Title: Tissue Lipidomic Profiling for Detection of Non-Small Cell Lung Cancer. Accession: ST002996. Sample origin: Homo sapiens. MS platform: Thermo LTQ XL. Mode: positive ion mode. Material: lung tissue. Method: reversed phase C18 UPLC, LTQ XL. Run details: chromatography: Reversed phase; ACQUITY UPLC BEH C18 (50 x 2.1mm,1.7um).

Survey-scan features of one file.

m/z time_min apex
125.9861 16.08 2.9e3
664.6544 16.12 8.7e3
301.1435 16.12 5.6e3
121.1274 16.12 5.2e3
152.9461 16.12 3.0e3
102.1200 16.12 2.8e3
80.9469 16.16 1.1e4
712.6403 16.16 5.1e3
142.9375 16.16 4.0e3
216.9213 16.16 3.0e3
186.1112 16.16 2.1e3
116.1425 16.20 5.8e4
301.1392 16.20 2.3e4
220.9332 16.20 9.8e3
226.9525 16.20 5.1e3
388.3965 16.20 4.2e3
164.9192 16.20 3.0e3
105.0415 16.24 8.7e3
205.0759 16.24 6.4e3
205.0872 16.24 5.5e3
619.0387 16.24 4.3e3
204.1217 16.24 3.7e3
195.1233 16.24 3.6e3
174.1114 16.24 3.3e3
241.8145 16.24 3.3e3
350.2651 16.24 3.2e3
197.0258 16.24 2.5e3
450.3534 16.24 2.3e3
297.2416 16.24 2.0e3
167.0133 16.28 5.2e3
816.7059 16.28 4.1e3
294.9372 16.28 3.7e3
135.0017 16.28 3.6e3
239.1479 16.28 2.7e3
496.3178 16.28 2.6e3
217.1040 16.28 2.2e3
158.9631 16.32 2.5e4
678.6699 16.32 1.1e4
213.0034 16.32 1.1e4
84.0828 16.32 6.2e3
107.9658 16.32 5.3e3
149.0228 16.32 4.7e3
138.0546 16.32 3.9e3
485.4645 16.32 3.3e3
199.3398 16.35 1.0e4
146.0808 16.35 6.1e3
384.3590 16.35 4.1e3
279.1665 16.35 3.5e3
117.1458 16.35 3.2e3
286.2357 16.35 2.0e3
885.6673 16.39 1.0e4
895.7512 16.39 8.9e3
116.1059 16.39 7.1e3
228.1967 16.39 6.6e3
275.2761 16.39 2.9e3
752.6724 16.43 5.0e3
328.2865 16.43 4.3e3
231.1166 16.43 4.2e3
945.7661 16.43 4.1e3
918.7480 16.43 3.8e3
186.1480 16.43 2.4e3
868.7332 16.47 7.3e3
778.6849 16.47 6.5e3
100.0748 16.47 5.3e3
189.0959 16.47 4.6e3
121.1299 16.47 4.1e3
244.1919 16.47 4.0e3
197.3673 16.47 4.0e3
172.1515 16.47 3.9e3
216.1581 16.47 3.6e3
138.0903 16.47 3.5e3
412.3753 16.47 3.2e3
228.1945 16.51 2.1e4
199.3359 16.51 1.3e4
146.0800 16.51 7.5e3
813.6809 16.51 5.7e3
116.0696 16.51 5.1e3
121.1153 16.51 4.2e3
232.1530 16.51 4.0e3
382.3293 16.51 3.3e3
225.1951 16.51 2.7e3
766.6866 16.54 1.7e4
740.6699 16.54 8.3e3
225.1471 16.54 6.6e3
370.2927 16.54 3.6e3
117.1012 16.54 3.5e3
152.0705 16.54 1.9e3
792.7016 16.58 2.2e4
818.7184 16.58 1.7e4
894.7489 16.58 1.3e4
944.7618 16.58 6.9e3
384.3339 16.58 4.2e3
315.1207 16.58 3.7e3
844.7325 16.62 3.1e4
197.4427 16.62 1.9e4
754.6857 16.62 7.1e3
429.4076 16.62 5.6e3
1229.9937 16.62 5.4e3
902.7218 16.62 5.4e3
680.4760 16.62 5.1e3
